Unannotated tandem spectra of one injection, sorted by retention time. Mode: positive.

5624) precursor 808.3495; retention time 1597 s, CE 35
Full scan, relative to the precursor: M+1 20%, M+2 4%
strong (>30%): 775.232 776.246
medium (5-30%): 613.207 614.294 645.169 646.278 684.201
weak (<5%): 490.205 652.243 653.257 685.240

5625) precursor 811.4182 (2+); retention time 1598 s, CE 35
strong (>30%): 680.106 736.612
medium (5-30%): 666.123 681.013 722.630 737.548 788.103 801.797 1065.483 1164.501 1165.605 1221.644
weak (<5%): 308.203 727.677 778.235 789.015 793.151 793.832 994.469 1066.538 1166.624 1222.611

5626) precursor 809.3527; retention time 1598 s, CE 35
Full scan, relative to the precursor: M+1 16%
strong (>30%): 776.200 777.256
medium (5-30%): 613.367 614.262 615.236 646.233 647.244 653.265 685.229
weak (<5%): 645.199 654.145 686.288 780.506

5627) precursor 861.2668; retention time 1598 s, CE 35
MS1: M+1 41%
strong (>30%): 667.073 699.095 829.145
medium (5-30%): 698.208 706.225 738.226 828.188
weak (<5%): 534.173 546.228 576.263 737.298 739.163

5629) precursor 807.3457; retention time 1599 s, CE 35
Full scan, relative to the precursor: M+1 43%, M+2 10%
strong (>30%): 775.252
medium (5-30%): 613.223 645.279
weak (<5%): 652.234 684.223

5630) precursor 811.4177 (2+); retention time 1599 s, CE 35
strong (>30%): 680.059 736.308 737.034 788.093
medium (5-30%): 666.120 681.047 722.401 723.151 727.643 737.949 789.065 793.186 794.005 801.694 994.550 1065.529 1066.568 1164.590 1165.556 1166.556 1221.590 1222.636
weak (<5%): 308.375 439.189 456.263 538.323 609.402 666.942 671.406 728.563 778.394 779.935 995.508 1067.526 1223.660 1358.706

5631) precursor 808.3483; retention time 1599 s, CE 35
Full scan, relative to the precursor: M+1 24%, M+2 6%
strong (>30%): 613.193 775.221 776.254
medium (5-30%): 614.244 645.168 646.207 684.172
weak (<5%): 652.210 653.237 685.268

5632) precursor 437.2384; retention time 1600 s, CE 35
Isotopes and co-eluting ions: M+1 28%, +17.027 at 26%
strong (>30%): 351.035 381.172 419.232
medium (5-30%): 152.170 185.215 201.027 255.279 273.220 277.336 281.087 285.178 302.295 306.306 309.096 317.111 341.058 352.319 360.012 369.173 370.149 377.014 382.910 389.079 390.983 391.951 394.464 401.191 405.304 409.200 410.069 410.839 413.278 420.097 421.015 422.942 430.199

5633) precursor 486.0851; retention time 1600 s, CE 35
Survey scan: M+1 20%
strong (>30%): 219.075 356.931
medium (5-30%): 179.032 202.094 308.188 348.112 380.077 410.990
weak (<5%): 162.127 217.032 250.984 282.854 350.167 399.270 442.241 468.183 470.000

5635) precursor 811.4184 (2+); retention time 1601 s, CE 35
strong (>30%): 679.879 680.558 736.327 737.071 788.150
medium (5-30%): 666.110 681.438 722.557 727.646 793.236 801.692 994.481 1065.498 1066.461 1164.575 1165.539 1166.611 1221.573 1222.592
weak (<5%): 308.212 439.120 456.205 538.322 555.295 626.355 667.020 671.509 723.439 738.040 780.584 789.045 793.987 794.651 995.480 1223.515

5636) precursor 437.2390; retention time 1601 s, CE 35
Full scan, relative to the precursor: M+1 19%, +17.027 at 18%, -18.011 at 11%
strong (>30%): 351.109 376.725 391.139 393.180 418.833 420.338 423.121
medium (5-30%): 222.278 245.175 267.327 268.896 315.238 337.176 337.988 343.765 344.991 351.926 360.129 362.412 373.111 378.979 382.022 382.871 385.750 394.206 401.245 402.351 405.081 406.442 409.105 411.007 413.446 421.099 422.289 428.445 434.061

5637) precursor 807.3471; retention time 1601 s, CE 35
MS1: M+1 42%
strong (>30%): 613.174 775.239
medium (5-30%): 645.221 652.257
weak (<5%): 684.251

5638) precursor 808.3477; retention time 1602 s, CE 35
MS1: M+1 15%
strong (>30%): 775.294 776.264
medium (5-30%): 613.232 614.245 645.202 646.293 652.283
weak (<5%): 490.126 523.345 595.188 596.369 653.195 684.172 685.247 758.362

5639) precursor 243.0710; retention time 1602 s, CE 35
strong (>30%): 199.121 202.078 225.143
medium (5-30%): 165.087 168.977 183.040 186.969 197.138 197.906 207.109 210.068 211.102 215.192 221.858 226.125 234.081 235.213
weak (<5%): 105.105 117.098 121.159 133.158 146.977 157.018 171.040 213.094 214.269 227.185 229.034 235.970

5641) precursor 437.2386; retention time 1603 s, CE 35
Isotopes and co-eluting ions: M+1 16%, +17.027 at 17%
strong (>30%): 391.289 419.174
medium (5-30%): 195.187 203.147 216.884 225.207 277.069 283.056 284.862 294.806 317.263 331.172 335.852 341.042 346.361 351.201 355.243 361.270 377.066 379.033 380.978 381.812 392.127 393.139 394.179 402.370 405.275 407.291 410.058 411.206 418.408 421.247 422.137 423.165
weak (<5%): 193.814 347.968

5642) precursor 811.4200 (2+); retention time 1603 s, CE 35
strong (>30%): 736.619
medium (5-30%): 666.091 679.836 680.707 722.618 727.773 737.534 787.988 788.629 793.295 801.692 1065.581 1164.593 1165.544 1221.641
weak (<5%): 308.278 456.246 666.987 723.568 728.558 794.033 994.553 1066.540 1166.581 1222.618

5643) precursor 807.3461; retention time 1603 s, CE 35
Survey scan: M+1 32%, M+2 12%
strong (>30%): 613.219 775.322
medium (5-30%): 595.203 645.242 652.242 684.267 774.708
weak (<5%): 627.279 763.313

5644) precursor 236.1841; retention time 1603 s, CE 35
strong (>30%): 86.092 87.099
medium (5-30%): 166.175

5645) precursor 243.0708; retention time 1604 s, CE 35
strong (>30%): 201.989 225.115
medium (5-30%): 77.060 154.983 169.101 171.008 191.136 196.990 199.095 211.202 213.109 215.127 219.892 222.194 223.179 230.885 234.110 235.144
weak (<5%): 88.103 144.190 153.043 159.089 161.059 167.997 183.209 195.061 195.835 207.108 207.974 209.112 215.989 217.140

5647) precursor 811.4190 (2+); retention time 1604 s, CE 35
strong (>30%): 680.079 736.606
medium (5-30%): 665.780 666.542 680.959 722.397 723.038 737.572 787.982 788.612 793.304 801.674 1065.483 1164.603 1165.587 1221.581 1222.612
weak (<5%): 308.346 439.265 727.728 728.576 794.060 994.504 1066.566 1166.553

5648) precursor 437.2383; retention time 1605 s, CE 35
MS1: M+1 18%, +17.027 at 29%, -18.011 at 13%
strong (>30%): 245.101 315.272 351.219 375.330 379.174 381.053 392.247 393.232 405.203 419.108 422.121 428.232
medium (5-30%): 196.222 229.099 249.303 251.859 254.025 267.017 293.267 302.979 306.971 308.090 316.203 334.089 337.136 340.983 377.096 380.160 391.281 395.664 397.026 408.760 411.785 419.765 421.140 423.159

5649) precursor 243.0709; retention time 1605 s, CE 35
strong (>30%): 202.071 225.029
medium (5-30%): 77.073 129.067 149.149 159.130 169.023 173.011 175.043 186.126 187.202 197.216 198.980 200.194 215.098 222.211 223.043 234.997
weak (<5%): 131.167 139.096 156.107 157.107 161.118 165.139 171.098 182.066 185.023 188.102 211.214 216.101 220.132

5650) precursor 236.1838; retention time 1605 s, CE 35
strong (>30%): 86.076 87.110
medium (5-30%): 166.117
weak (<5%): 150.974

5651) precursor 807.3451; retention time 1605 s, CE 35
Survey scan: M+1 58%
strong (>30%): 613.231 775.221
medium (5-30%): 595.187 645.225 763.371
weak (<5%): 522.086 627.232 652.207 684.218

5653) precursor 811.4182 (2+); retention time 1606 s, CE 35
strong (>30%): 680.086 736.572
medium (5-30%): 666.094 680.976 722.390 723.134 737.517 788.120 793.277 1065.502 1066.490 1164.548 1165.592 1221.576
weak (<5%): 308.207 667.027 727.606 728.591 788.976 794.163 801.675 994.557 995.583 1166.566 1222.670

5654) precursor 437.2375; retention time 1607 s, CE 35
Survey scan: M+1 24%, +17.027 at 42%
strong (>30%): 195.133 351.046 365.200 381.101 391.813 393.123 401.083 405.224 409.255 409.964 418.363 419.224 420.908 422.077
medium (5-30%): 172.190 196.079 268.895 271.077 314.188 316.326 325.252 333.069 338.957 340.102 342.942 347.002 363.105 377.181 390.318 395.834 407.103 417.180 420.186 423.401 428.306 433.906

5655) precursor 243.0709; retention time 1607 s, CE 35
strong (>30%): 202.041 225.137
medium (5-30%): 157.131 173.168 183.105 187.201 197.096 199.140 207.171 211.150 219.784 221.961 222.793 234.176
weak (<5%): 102.083 109.141 143.160 149.055 159.114 171.101 171.968 183.958 187.893 208.938 215.241 221.278 230.873 232.052

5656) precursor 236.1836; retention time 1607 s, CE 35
strong (>30%): 86.101 87.083
medium (5-30%): 166.090

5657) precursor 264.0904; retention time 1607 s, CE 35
strong (>30%): 249.007
medium (5-30%): 130.152 218.017 222.973 235.960 246.218
weak (<5%): 165.996 180.149 227.079 232.125 251.090

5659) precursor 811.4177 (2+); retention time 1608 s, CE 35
strong (>30%): 680.088 736.573
medium (5-30%): 665.850 666.486 681.112 722.643 727.805 737.534 788.087 789.046 1065.574 1164.620 1165.572 1221.555
weak (<5%): 308.206 671.521 723.603 728.621 792.784 793.384 794.101 801.727 994.508 1066.554 1166.604 1222.638

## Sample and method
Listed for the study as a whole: Allium tuberosum, Allium fistulosum x Allium tuberosum, Allium fistulosum, blank sample
MS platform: LTQ-FT (Thermo Fisher Scientific)
This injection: tissue: leaf; organism: Allium tuberosum; cultivar: Kinumidori
Study: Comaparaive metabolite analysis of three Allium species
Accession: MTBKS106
